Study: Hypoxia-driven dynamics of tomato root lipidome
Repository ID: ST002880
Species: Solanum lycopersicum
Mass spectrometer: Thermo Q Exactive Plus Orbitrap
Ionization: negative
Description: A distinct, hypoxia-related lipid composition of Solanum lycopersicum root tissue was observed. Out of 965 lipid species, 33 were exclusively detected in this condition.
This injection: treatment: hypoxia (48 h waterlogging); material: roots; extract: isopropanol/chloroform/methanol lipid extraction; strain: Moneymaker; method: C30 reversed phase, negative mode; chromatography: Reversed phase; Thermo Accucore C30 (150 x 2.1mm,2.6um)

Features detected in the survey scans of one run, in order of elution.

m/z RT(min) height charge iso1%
128.9274 24.02 1.1e5 - -
407.1690 24.02 9.5e4 - -
340.8598 24.02 9.1e4 - -
677.5519 24.02 9.0e4 - -
336.8559 24.02 9.0e4 - -
257.9085 24.02 8.6e4 - -
164.8946 24.02 8.1e4 - -
192.8898 24.02 7.8e4 - -
101.9401 24.02 7.7e4 - -
193.9307 24.02 7.6e4 - -
176.9125 24.02 7.4e4 - -
157.9000 24.02 7.3e4 - -
330.8573 24.02 6.8e4 - -
290.8660 24.02 6.6e4 - -
257.8567 24.02 6.6e4 - -
334.8551 24.02 6.6e4 - -
186.8874 24.02 6.3e4 - -
158.9899 24.02 6.0e4 - -
271.0162 24.02 5.4e4 - -
251.8854 24.02 5.4e4 - -
145.0496 24.04 4.0e5 - -
134.8935 24.04 3.8e5 - -
220.8772 24.04 2.8e5 - -
224.8800 24.04 1.7e5 - -
371.2241 24.04 1.1e5 1 21
158.8922 24.04 7.5e4 - -
259.9009 24.04 6.7e4 - -
115.9607 24.04 5.7e4 - -
119.9231 24.04 5.5e4 - -
287.8664 24.04 5.5e4 - -
178.8826 24.04 5.5e4 - -
214.9089 24.04 5.5e4 - -
159.0408 24.04 5.4e4 - -
118.9229 24.07 4.6e5 - -
113.0230 24.07 2.7e5 - -
112.9802 24.07 2.0e5 - -
160.9174 24.07 1.8e5 - -
213.9103 24.07 1.3e5 - -
210.9161 24.07 7.5e4 - -
814.6332 24.07 7.2e4 - -
173.9254 24.07 6.0e4 - -
313.0789 24.10 1.2e5 - -
165.0400 24.10 1.2e5 - -
928.7020 24.13 2.9e5 1 61
822.6448 24.13 1.7e5 1 54
239.0596 24.13 1.6e5 - -
868.6346 24.13 1.5e5 1 57
708.6496 24.13 6.6e4 1 70
966.7537 24.15 1.5e5 1 52
112.9976 24.18 7.1e4 - -
912.7155 24.20 1.1e5 1 48
117.0180 24.24 2.0e5 - -
983.7327 24.25 1.5e5 1 72
840.6489 24.28 2.8e5 1 55
991.7462 24.33 1.4e5 1 62
112.9460 24.33 1.2e5 - -
127.0388 24.33 9.8e4 - -
112.9977 24.35 7.9e4 - -
726.6626 24.37 2.8e5 1 49
597.1891 24.37 8.1e4 - -
852.6493 24.40 4.8e5 1 55
114.9328 24.40 2.4e5 - -
189.9205 24.40 2.3e5 - -
112.9449 24.40 1.7e5 - -
682.6361 24.40 1.2e5 1 54
353.2125 24.40 1.1e5 - -
156.8939 24.40 9.8e4 - -
117.9273 24.43 5.2e5 1 8
145.9225 24.43 4.6e5 1 9
222.8779 24.43 3.6e5 - -
235.0848 24.43 2.3e5 - -
220.8771 24.43 2.2e5 - -
101.9324 24.43 2.0e5 - -
216.8792 24.43 1.9e5 - -
148.9178 24.43 1.9e5 - -
142.9279 24.43 1.9e5 - -
248.9604 24.43 1.7e5 - -
221.8784 24.43 1.6e5 - -
145.9302 24.43 1.5e5 - -
218.8775 24.43 1.4e5 - -
224.8800 24.43 1.3e5 - -
131.9145 24.43 1.2e5 - -
258.9009 24.43 1.2e5 1 24
194.9293 24.43 1.1e5 - -
188.8871 24.43 9.8e4 - -
184.8890 24.43 8.3e4 - -
193.0276 24.43 8.2e4 - -
343.8526 24.43 7.4e4 - -
158.8921 24.43 6.4e4 - -
299.9194 24.43 6.3e4 - -
157.9000 24.43 6.2e4 - -
192.8898 24.43 6.1e4 - -
200.8583 24.43 6.1e4 - -
161.8931 24.43 5.9e4 - -
186.8873 24.43 5.9e4 - -
197.9626 24.43 5.4e4 - -
916.7019 24.45 2.6e5 1 51
219.8783 24.45 2.4e5 - -
190.8877 24.45 1.6e5 - -
118.9256 24.45 1.4e5 - -
